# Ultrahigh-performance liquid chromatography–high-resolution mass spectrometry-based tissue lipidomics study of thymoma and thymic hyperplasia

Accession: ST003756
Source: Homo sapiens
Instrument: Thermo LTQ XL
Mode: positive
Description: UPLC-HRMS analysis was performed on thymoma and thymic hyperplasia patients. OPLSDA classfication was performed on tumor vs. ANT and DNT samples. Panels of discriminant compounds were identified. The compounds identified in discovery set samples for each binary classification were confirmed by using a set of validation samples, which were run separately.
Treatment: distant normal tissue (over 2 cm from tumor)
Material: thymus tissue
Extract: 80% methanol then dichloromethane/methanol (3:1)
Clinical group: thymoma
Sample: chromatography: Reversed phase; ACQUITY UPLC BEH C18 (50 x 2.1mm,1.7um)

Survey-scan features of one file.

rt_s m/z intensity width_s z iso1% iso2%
269 231.116 6.8e3 12 - - -
269 513.729 6.5e3 6 3 61 -
269 194.060 6.3e3 20 - - -
269 513.813 5.5e3 9 - - -
269 145.169 6.3e4 11 - - -
269 512.803 6.6e3 8 - - -
269 512.789 6.6e3 13 - - -
269 513.297 5.5e3 9 2 98 -
270 512.552 2.2e4 5 - - -
270 283.741 1.8e4 14 - - -
270 512.342 1.0e4 7 - - -
270 312.016 6.3e3 16 - - -
271 512.543 2.8e4 7 - - -
271 512.426 1.8e4 8 - - -
271 826.591 1.1e4 10 1 47 -
273 572.522 6.0e3 8 - - -
276 802.592 1.3e4 10 1 45 19
277 804.550 6.7e3 10 1 45 -
280 118.086 8.9e4 9 - - -
280 174.160 8.1e4 41 - - -
280 132.101 7.9e4 24 - - -
280 145.169 7.7e4 11 1 2 -
282 113.107 6.9e4 24 - - -
282 111.091 5.6e4 25 - - -
282 533.502 2.6e4 8 1 24 -
282 103.122 1.6e4 82 - - -
282 698.496 1.2e4 9 1 39 -
283 429.404 6.8e4 58 - - -
283 638.617 1.9e4 8 1 38 -
283 126.054 9.5e3 59 - - -
285 113.107 6.9e4 19 - - -
285 670.239 7.9e3 8 1 69 -
285 531.348 5.6e3 76 - - -
286 496.507 6.1e4 7 1 19 3
286 115.122 5.0e4 9 - - -
286 195.122 1.5e4 18 - - -
287 121.122 8.0e4 8 - - -
287 800.576 8.1e3 12 1 59 -
288 528.497 3.9e4 7 1 28 5
288 385.345 8.8e3 8 1 23 -
288 187.126 5.9e3 51 - - -
288 196.797 5.6e3 18 - - -
289 544.456 8.6e4 9 1 19 2
291 780.552 3.7e4 9 1 38 10
291 516.424 3.3e4 16 1 23 -
291 854.565 5.4e3 8 1 46 -
292 570.543 6.4e3 9 1 30 -
293 130.158 2.8e4 80 - - -
293 530.345 1.9e4 76 - - -
293 144.101 1.3e4 64 - - -
293 184.169 1.1e4 69 - - -
294 132.101 8.1e4 32 - - -
294 145.169 7.5e4 16 - - -
294 628.585 5.2e4 8 1 27 6
294 125.107 2.6e4 78 - - -
294 143.154 1.6e4 51 - - -
295 549.520 1.5e4 8 1 17 -
295 826.592 1.0e4 18 - - -
296 686.181 7.4e4 14 1 41 24
297 174.160 8.9e4 27 - - -
297 157.133 7.5e3 29 - - -
297 464.371 5.6e3 46 - - -
298 675.542 8.0e4 9 1 29 -
298 827.595 6.7e3 15 1 22 -
300 121.122 8.8e4 12 - - -
302 123.055 4.1e4 236 - - -
302 680.663 9.2e3 9 1 56 -
302 374.361 5.7e3 93 - - -
304 574.532 2.1e4 8 1 32 7
304 114.091 1.1e4 62 - - -
304 714.210 9.1e3 17 1 54 37
305 666.615 1.4e4 8 1 51 -
305 195.122 1.3e4 47 - - -
306 113.107 6.9e4 15 - - -
306 116.143 4.0e4 87 - - -
306 114.065 8.2e3 32 - - -
307 680.580 8.6e3 19 1 32 -
307 652.548 5.4e3 30 - - -
309 626.213 7.5e3 9 1 47 30
312 830.567 3.8e4 13 1 49 12
312 754.535 9.8e3 10 1 41 -
312 678.564 6.4e3 13 1 49 -
314 121.122 7.6e4 9 - - -
314 145.169 7.5e4 8 - - -
315 132.101 8.1e4 8 - - -
315 510.486 3.3e4 8 - - -
315 104.106 2.2e4 80 - - -
315 896.678 7.3e3 10 1 58 -
315 196.794 5.7e3 10 - - -
316 324.216 3.4e4 73 - - -
316 110.059 1.6e4 81 - - -
316 141.113 1.4e4 51 - - -
316 137.045 1.2e4 57 - - -
320 145.169 8.1e4 6 - - -
320 100.111 2.3e4 67 - - -
320 667.632 5.8e3 11 1 53 -
321 726.529 8.5e4 6 1 27 5
321 274.274 3.1e4 81 - - -
322 121.122 8.6e4 7 - - -
322 698.497 3.8e4 8 1 35 11
323 850.247 1.4e4 8 1 66 54
323 878.279 9.0e3 9 1 61 55
325 132.101 8.0e4 21 - - -
325 369.351 6.3e4 4 1 21 -
325 1153.717 3.0e4 6 1 50 21
325 860.563 1.2e4 7 1 51 -
325 386.377 6.7e3 4 - - -
325 1170.744 6.3e3 4 1 74 -
325 886.578 5.8e3 13 1 44 -
327 826.593 2.5e4 10 1 40 11
327 628.585 2.0e4 9 1 37 10
327 502.314 5.8e3 21 - - -
328 221.060 1.3e4 41 - - -
329 788.520 4.4e4 10 1 51 10
330 510.486 5.7e4 8 1 23 -
330 856.581 8.5e3 11 1 64 -
330 852.651 6.1e3 13 1 67 -
331 384.346 4.9e4 19 1 15 -
331 338.341 3.0e4 9 1 16 -
331 294.981 7.8e3 78 - - -
331 820.782 6.8e3 9 1 66 -
332 267.982 3.1e4 11 - - -
332 265.008 2.0e4 11 - - -
332 283.018 1.5e4 9 - - -
332 238.094 1.2e4 11 - - -
332 122.080 1.1e4 7 - - -
332 272.937 9.2e3 10 - - -
332 134.986 7.7e3 24 - - -
332 305.078 7.3e3 7 - - -
333 174.160 8.5e4 7 - - -
333 384.934 2.8e4 10 1 7 -
333 487.038 1.7e4 9 1 13 -
333 623.606 1.1e4 8 1 45 -
333 223.148 8.9e3 31 - - -
333 356.939 8.5e3 11 - - -
333 677.557 8.0e3 12 - - -
333 136.061 7.8e3 49 - - -
333 318.943 7.1e3 9 - - -
333 806.520 5.8e3 9 - - -
333 259.965 5.5e3 7 - - -
333 105.042 5.4e3 10 - - -
334 378.999 1.3e4 13 - - -
334 150.112 8.0e3 19 - - -
334 198.688 6.0e3 5 - - -
334 518.912 5.9e3 12 - - -
334 398.986 5.6e3 7 - - -
335 224.956 7.5e3 10 - - -
336 196.798 8.5e3 17 - - -
336 325.219 6.7e3 30 - - -
336 759.560 6.6e3 14 - - -
336 721.642 6.4e3 8 1 59 -
336 406.915 6.1e3 13 - - -
336 494.563 5.6e3 14 - - -
338 113.107 6.5e4 63 - - -
338 832.583 4.4e4 10 1 47 13
339 758.558 4.3e4 14 - - -
339 302.305 1.2e4 75 - - -
339 610.574 7.0e3 16 1 44 -
339 703.572 6.3e3 13 1 47 -
339 198.690 5.6e3 14 - - -
340 738.504 1.6e4 8 1 38 -
340 273.493 5.9e3 23 - - -
340 141.138 5.5e3 23 - - -
341 544.455 1.9e4 31 1 28 -
341 904.588 9.8e3 9 1 69 -
341 784.546 7.5e3 11 1 51 -
341 562.517 5.8e3 15 1 25 -
342 330.336 2.5e4 78 - - -
343 145.169 7.9e4 28 - - -
343 466.533 2.9e4 7 1 23 -
343 600.590 1.3e4 8 1 41 -
343 430.407 1.0e4 77 - - -
343 572.486 1.0e4 69 - - -
343 836.562 5.4e3 13 1 60 -
344 369.351 8.5e4 7 1 19 -
344 460.267 8.8e3 78 - - -
345 132.101 8.2e4 9 - - -
345 386.376 7.6e3 9 1 30 -
345 808.624 5.6e3 11 1 55 -
346 721.583 7.5e3 8 1 56 -
347 902.573 6.9e4 8 1 46 9
347 556.564 2.1e4 8 1 36 -
353 541.557 5.5e4 12 - - -
353 541.499 1.7e4 13 - - -
353 540.625 1.3e4 15 - - -
354 540.591 3.6e4 11 1 26 -
354 540.442 2.1e4 10 1 44 -
354 785.575 1.5e4 10 - - -
354 196.795 1.4e4 4 - - -
354 540.369 1.1e4 10 3 110 -
354 540.757 7.0e3 14 2 56 -
354 540.774 6.5e3 11 - - -
354 540.295 6.5e3 11 2 81 -
355 198.687 8.1e3 15 - - -
355 541.431 7.5e3 6 3 77 -
355 540.833 6.9e3 9 2 60 -
355 541.652 6.5e3 8 2 79 -
356 541.568 2.3e4 9 - - -
356 135.135 2.2e4 12 - - -
356 196.797 1.6e4 4 - - -
